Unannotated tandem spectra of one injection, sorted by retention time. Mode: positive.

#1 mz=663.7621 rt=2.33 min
Vs (over 60%)	551.2078; 607.2968
S (25 to 60%)	608.2499
M (5 to 25%)	336.9592; 448.4650; 476.9837; 495.1352; 496.1135; 552.0270; 552.2416; 629.0222; 643.8777
W (up to 5%)	232.8036; 333.8032; 495.2968; 496.3871; 514.5190; 526.7721; 549.1782; 563.2093; 563.8983; 599.0530; 623.0295; 644.0972

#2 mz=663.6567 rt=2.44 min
Vs (over 60%)	551.2209; 607.3203
S (25 to 60%)	496.1023; 552.2550; 608.2916
M (5 to 25%)	276.9592; 492.8727; 495.1208; 495.2519; 533.1477; 550.3008; 600.0219; 607.5785; 607.9963; 608.5148; 615.8167; 620.5877; 643.9285
W (up to 5%)	225.9579; 327.9298; 451.8666; 452.2147; 465.8650; 517.0848; 521.8026; 560.1783; 588.2096; 608.7241; 616.9665; 620.7479; 625.1470; 627.8375; 641.4062; 643.1161; 644.8944; 661.2715

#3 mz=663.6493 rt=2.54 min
Vs (over 60%)	551.2394; 607.2932
S (25 to 60%)	495.2356; 552.1925
M (5 to 25%)	316.0856; 440.0018; 495.9799; 496.1902; 523.6799; 550.7935; 579.6469; 607.9259; 608.1697; 608.3989; 621.9282; 625.7405
W (up to 5%)	216.8957; 334.0798; 387.0842; 396.9272; 407.8029; 438.8964; 451.9884; 551.6046; 552.4118; 572.9905; 599.1467; 608.7251; 615.0177; 615.7406; 619.3951; 643.0748; 643.4010; 645.2662; 647.5211; 648.5177

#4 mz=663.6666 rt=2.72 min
Vs (over 60%)	607.3138
S (25 to 60%)	551.1996; 608.2792
M (5 to 25%)	396.3657; 495.0950; 495.2917; 496.0205; 552.2087; 589.2441; 590.7440; 621.8342; 644.7660
W (up to 5%)	249.8657; 337.0216; 418.8967; 437.7408; 439.0527; 451.6779; 476.9682; 526.2095; 529.1154; 551.6277; 552.3801; 588.9279; 598.9595; 599.2455; 606.8345; 607.7014; 625.2092; 626.0845; 645.2405; 646.4995; 647.1173; 647.3416; 653.5545; 661.8717

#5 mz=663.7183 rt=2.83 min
Vs (over 60%)	551.2205; 607.3303
S (25 to 60%)	495.1263; 552.1521; 608.3176
M (5 to 25%)	333.9087; 451.0229; 496.1089; 598.3969; 607.4724
W (up to 5%)	266.9276; 348.3877; 352.9805; 356.8027; 439.9269; 442.8374; 450.6783; 453.7392; 454.7402; 463.0215; 483.2390; 494.5515; 516.9277; 532.8970; 550.4900; 551.7455; 578.8970; 598.9282; 601.0219; 609.0834; 627.9587; 628.1881; 639.2698; 643.9908

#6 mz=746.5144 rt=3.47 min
Vs (over 60%)	682.3630; 683.3918; 701.3354
S (25 to 60%)	243.9592; 457.1158; 502.3976; 616.0843; 646.8926; 670.4270; 671.0850; 682.5235; 685.8970; 728.8029; 734.9595
M (5 to 25%)	227.0529; 306.8973; 317.0842; 473.8013; 492.1778; 536.9263; 571.9288; 587.5847; 612.9916; 617.9905; 627.6868; 629.1470; 635.7719; 649.9000; 659.2402; 700.0287; 708.7401; 718.1781; 724.9281; 727.2104; 727.8334; 729.0175

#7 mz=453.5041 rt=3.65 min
Vs (over 60%)	435.1685
S (25 to 60%)	322.1353; 436.1568
M (5 to 25%)	323.0920
W (up to 5%)	209.0390; 227.0480; 228.0464; 340.0777; 437.1579

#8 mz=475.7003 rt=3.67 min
Vs (over 60%)	457.1342; 459.1059
S (25 to 60%)	362.0602
M (5 to 25%)	249.0154; 363.0791; 458.0880
W (up to 5%)	176.9509; 220.1219; 220.8262; 221.8551; 231.0225; 232.9907; 250.0216; 264.7728; 310.9501; 318.0221; 330.1466; 343.9050; 344.0792; 344.2616; 346.0226; 353.0189; 361.0152; 361.2632; 364.0217; 380.0678; 380.3226; 403.9607; 414.9541; 415.2054; 430.0850; 433.1326; 441.8970; 444.0038; 456.1456; 460.0487

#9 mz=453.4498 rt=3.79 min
Vs (over 60%)	435.1098
S (25 to 60%)	322.0823
M (5 to 25%)	228.0121; 238.0972; 436.1978
W (up to 5%)	149.0844; 208.9822; 210.1470; 236.9542; 320.8422; 320.9980; 323.1025; 332.9605; 333.7091; 365.8661; 407.9286; 416.8652; 421.0842; 431.4598; 436.7727; 437.1414

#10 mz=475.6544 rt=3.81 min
Vs (over 60%)	361.9872; 457.1800; 458.1569; 458.9999
S (25 to 60%)	340.1466; 406.8661; 415.1472; 459.2087
M (5 to 25%)	206.9284; 269.1146; 285.7719; 299.8951; 310.0529; 353.0486; 378.9609; 381.7715; 383.6827; 390.8978; 399.8035; 404.9580; 412.8647; 416.0622; 421.7753; 430.4270; 446.1779; 460.0524
W (up to 5%)	236.9233; 246.9550; 423.9483; 439.7679

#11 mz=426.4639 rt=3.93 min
Vs (over 60%)	411.0916
S (25 to 60%)	412.2283
M (5 to 25%)	166.0837; 214.9595; 235.9905; 250.0529; 364.0846; 383.8654; 398.1156; 405.9567; 406.2267; 409.0840; 409.2755; 419.9905
W (up to 5%)	147.9551; 177.9587; 223.9555; 276.0510; 294.8654; 310.0229; 322.8299; 326.7721; 335.9592; 364.9285; 402.0220; 404.0799

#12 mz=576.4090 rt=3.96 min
Vs (over 60%)	250.9936; 326.0596; 461.1143
S (25 to 60%)	211.0736; 439.0286
M (5 to 25%)	172.9902; 183.0213; 212.1368; 214.9594; 222.8561; 226.9906; 268.8655; 306.8347; 325.3361; 325.6862; 327.0549; 347.9903; 356.8972; 358.8963; 394.1151; 433.1496; 453.1779; 471.7416; 493.9279; 517.0233; 522.2410; 530.1783; 530.9907; 557.0728; 558.2894
W (up to 5%)	177.9590; 309.0530; 337.9594; 414.0343; 548.3346; 557.8029

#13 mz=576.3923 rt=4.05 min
Vs (over 60%)	252.0235; 462.1475; 474.1468; 514.9595; 530.0639
S (25 to 60%)	183.0534; 210.9486; 220.8346; 277.1833; 325.2550; 326.1469; 396.0215; 414.2755; 432.8029; 457.0843; 457.8962; 505.0217; 527.8341; 534.0526; 555.0844; 556.9613
M (5 to 25%)	183.9896; 291.9280; 324.0213; 331.9909; 408.0831; 411.3972; 414.0840; 440.8353; 453.1761; 461.0125; 461.2271; 502.7721; 540.1769; 543.8963; 546.0524

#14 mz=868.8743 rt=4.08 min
Vs (over 60%)	722.3913
S (25 to 60%)	723.4300
M (5 to 25%)	396.0530; 414.2169; 569.4916; 657.1502; 659.8657; 672.2095; 672.8972; 698.2106; 721.3257; 723.0852; 724.3745; 724.5242; 761.0536; 784.0846; 804.0072; 820.5742; 821.1164; 829.0582; 832.7750; 833.6780; 866.5950
W (up to 5%)	449.8963; 567.2097; 588.4590; 644.1461; 697.0222; 722.7160; 782.1833; 822.4802; 848.9656; 849.4595; 850.6786; 851.0868; 851.5850

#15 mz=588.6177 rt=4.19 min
Vs (over 60%)	362.1050; 457.1693; 475.1255; 570.3242
S (25 to 60%)	476.1697; 569.2980; 571.2791
M (5 to 25%)	214.9904; 249.0603; 281.8966; 313.0529; 326.2101; 336.9597; 344.9905; 363.0285; 366.2403; 379.9630; 444.1464; 446.9907; 458.0772; 458.7718; 474.0845; 476.9593; 495.8650; 496.0585; 497.7099; 516.9601; 526.2513; 545.5222; 550.9624; 558.2095; 565.8655; 568.1782; 568.3713; 568.8058; 572.4221

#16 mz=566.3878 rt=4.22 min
Vs (over 60%)	548.3351
S (25 to 60%)	322.1186; 435.1399
M (5 to 25%)	208.9806; 436.1480; 453.3250; 547.2300; 548.5844; 549.2120; 549.3948
W (up to 5%)	209.1413; 228.1877; 240.9587; 322.9933; 339.0851; 340.1013; 341.0840; 348.9911; 395.8351; 417.1193; 418.9590; 427.9594; 432.0222; 434.2523; 436.4349; 449.4309; 453.0041; 470.9909; 474.9591; 490.8968; 498.8346; 504.1788; 505.1805; 527.9282; 535.7092; 547.6799

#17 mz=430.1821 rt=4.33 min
Vs (over 60%)	207.1621; 385.8024; 386.0677; 396.0610; 410.1323
S (25 to 60%)	143.0360; 182.9238; 192.9519; 195.0850; 197.1088; 220.1467; 223.0421; 246.0218; 255.0844; 267.0842; 268.0218; 272.0529; 300.0845; 309.8663; 355.8041; 382.8038; 384.1175; 385.1598; 400.3680; 402.3353; 410.9899; 412.0260; 413.0920; 414.0843; 428.0216; 428.2080
M (5 to 25%)	239.0424; 337.1406; 358.2091; 394.8675; 428.4444

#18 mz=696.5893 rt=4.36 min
Vs (over 60%)	679.2701
S (25 to 60%)	599.3658; 677.4976
M (5 to 25%)	265.0841; 359.1801; 415.0349; 447.9906; 453.0101; 454.8959; 466.0680; 473.7116; 495.9911; 500.9985; 501.9909; 530.4911; 539.8346; 558.0530; 561.3973; 582.3348; 591.3346; 599.8989; 600.9334; 614.9282; 621.3516; 621.7733; 635.2407; 645.6157; 649.9600; 655.2747; 660.0226; 676.8544; 677.9921; 678.7592; 680.4037; 686.7410; 690.8651

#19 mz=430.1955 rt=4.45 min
Vs (over 60%)	410.1445; 412.0954
S (25 to 60%)	383.0246; 411.1358; 412.9768
M (5 to 25%)	170.9280; 194.9908; 206.0529; 245.0528; 265.0217; 298.0216; 310.0018; 310.9596; 319.0213; 320.1782; 328.0836; 343.0214; 344.0531; 366.0053; 372.9904; 384.9783; 385.9736; 392.0845; 400.1156; 402.0536; 402.3398; 405.4046; 407.1784; 427.8968; 428.1660
W (up to 5%)	146.9891; 255.9907; 355.0204; 386.1999; 403.1165; 404.9580

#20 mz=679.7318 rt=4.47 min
Vs (over 60%)	661.4664
S (25 to 60%)	435.1486; 548.3009; 662.4267
M (5 to 25%)	209.1846; 322.1475; 337.0756; 355.9596; 411.7102; 436.1362; 439.9793; 510.3032; 547.0542; 549.3538; 557.8344; 558.1508; 566.2916; 643.4609; 659.2119; 659.9890; 660.9787; 662.9882
W (up to 5%)	313.1666; 314.3342; 411.3364; 412.8968; 433.0219; 477.7527; 525.2747; 542.1160; 566.6803; 596.1781; 612.1785; 642.8046; 661.7875; 662.6302

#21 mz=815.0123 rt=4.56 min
Vs (over 60%)	588.3319; 701.5088; 796.5854; 797.6298
S (25 to 60%)	362.1342; 457.1478; 475.1692; 570.3424; 589.3408; 702.4423
M (5 to 25%)	250.0472; 344.1129; 363.0961; 380.1258; 458.1472; 476.2234; 493.1618; 494.2986; 571.2896; 590.4160; 606.3748; 683.5214; 684.4837; 700.4725; 719.5106; 720.4895; 798.6011; 812.5852
W (up to 5%)	345.1550; 434.1352; 547.2006; 571.5526; 572.2426; 684.6413; 773.2902; 779.5844

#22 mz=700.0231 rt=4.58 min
Vs (over 60%)	679.8459; 681.8510
M (5 to 25%)	663.8219; 680.8932; 682.8570; 683.4887
W (up to 5%)	304.6780; 320.8342; 336.0217; 361.9448; 404.9594; 409.9297; 414.8877; 449.7732; 467.9907; 475.1714; 489.1791; 500.9288; 512.4281; 559.4908; 589.2722; 600.2766; 605.4236; 609.3347; 628.8088; 631.8656; 640.9692; 649.9101; 652.1469; 652.8398; 655.0963; 663.5256; 676.5325; 679.4612; 680.4011; 681.2859

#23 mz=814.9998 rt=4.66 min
Vs (over 60%)	475.0843; 607.3982; 667.6782; 671.5325; 677.8351; 701.5380; 767.1802; 785.9844; 796.1024; 796.6207; 797.6098; 798.4813; 812.7411
S (25 to 60%)	292.0842; 362.0974; 373.4279; 381.0218; 447.6781; 450.0530; 476.2940; 477.1595; 487.9284; 490.9279; 585.0534; 588.2621; 652.3348; 658.3032; 665.8655; 694.6152; 699.9594; 730.2409; 769.2719; 772.5217; 778.2144; 778.9935; 791.3340

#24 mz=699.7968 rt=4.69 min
Vs (over 60%)	681.8334
S (25 to 60%)	493.3030; 679.8574
M (5 to 25%)	286.9322; 288.0533; 326.8658; 344.1154; 362.2460; 375.2713; 390.0215; 485.9282; 495.5844; 501.8963; 512.8647; 570.3029; 576.0524; 585.1783; 587.2109; 608.5529; 628.0543; 638.5853; 638.9614; 641.1464; 644.2410; 644.9146; 645.9277; 649.8062; 653.0554; 653.9277; 654.1871; 655.3030; 667.8660; 680.5828; 680.8407; 681.2380; 683.6028

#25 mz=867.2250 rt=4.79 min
Vs (over 60%)	720.4352
S (25 to 60%)	412.1740; 721.3959; 722.4199
M (5 to 25%)	394.1100; 413.2034; 414.1325; 720.6599; 723.3989; 850.5063
W (up to 5%)	380.1747; 381.2072; 395.1615; 396.1177; 574.3192; 575.3333; 576.3062; 721.0062; 864.4715

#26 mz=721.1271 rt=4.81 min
Vs (over 60%)	574.2628
S (25 to 60%)	412.1120; 575.2700; 576.2426
M (5 to 25%)	394.1926; 412.3945; 413.1357; 414.1613; 576.4788; 577.3068; 675.1435; 702.1436; 702.3874; 703.2574; 704.3940
W (up to 5%)	381.1156; 381.9804; 382.1369; 383.1470; 396.1196; 410.1154; 513.9278; 534.2408; 534.9907; 537.7719; 542.9281; 560.3077; 562.0217; 570.2402; 575.8922; 587.0840; 632.2719; 673.0534; 674.5221; 701.0280; 718.3399

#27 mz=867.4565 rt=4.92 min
Vs (over 60%)	722.4756
S (25 to 60%)	723.4028
M (5 to 25%)	414.1989; 415.1748; 576.3580; 720.5198; 722.7015
W (up to 5%)	378.1394; 396.2496; 412.1718; 577.3377; 721.5692; 836.4764; 850.4648; 851.5111; 864.5420

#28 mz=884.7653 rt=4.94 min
Vs (over 60%)	866.5284
S (25 to 60%)	396.1735; 704.4342; 738.4441; 867.5116
M (5 to 25%)	354.2087; 368.2195; 369.1802; 382.1661; 384.2404; 397.1540; 412.1825; 414.1987; 415.1249; 430.2188; 705.4597; 720.3892; 722.4515; 723.4389; 739.4847; 852.4981; 853.4735
W (up to 5%)	260.1381; 326.1233; 340.1308; 380.1355; 383.1793; 413.1594; 431.1101; 484.2178; 721.2960; 740.4191; 850.5197; 864.5753; 868.5577; 882.4423

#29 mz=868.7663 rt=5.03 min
Vs (over 60%)	722.4302
S (25 to 60%)	414.1880; 723.4482; 850.5356; 866.5076
M (5 to 25%)	378.2068; 396.1863; 398.1660; 415.1599; 576.3313; 705.4675; 720.4632; 721.4368; 722.6310; 724.4205; 851.5150; 852.4963
W (up to 5%)	379.2265; 380.1688; 382.1484; 394.1339; 397.2135; 412.1653; 413.2251; 416.2484; 574.4158; 577.3245; 578.2961; 704.4562; 706.3854; 721.5816; 722.8826; 748.0220; 794.5506; 865.4670; 866.7902

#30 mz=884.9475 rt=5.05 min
Vs (over 60%)	866.5434
S (25 to 60%)	704.4523; 867.5240
M (5 to 25%)	368.1982; 369.1537; 382.0910; 396.1532; 397.1316; 412.1283; 414.2150; 705.4331; 722.4263; 738.4674; 838.5060; 852.4478; 853.4246; 868.5137; 882.4936
W (up to 5%)	260.1359; 326.1855; 354.1682; 370.2828; 383.1204; 384.1883; 394.0401; 413.1008; 415.1788; 484.1618; 720.3642; 723.4196; 739.4509; 740.4018; 839.5359; 851.6219; 853.6158; 854.5572

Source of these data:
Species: Fungi
Acquired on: amaZon X
Study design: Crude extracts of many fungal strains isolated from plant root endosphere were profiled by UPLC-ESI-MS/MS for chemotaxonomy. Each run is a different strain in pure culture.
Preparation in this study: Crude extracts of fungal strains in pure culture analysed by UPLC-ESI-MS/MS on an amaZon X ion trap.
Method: UPLC-ESI-MS/MS, amaZon X
Material: crude extract of pure fungal culture
Setting: root endosphere isolate
Project: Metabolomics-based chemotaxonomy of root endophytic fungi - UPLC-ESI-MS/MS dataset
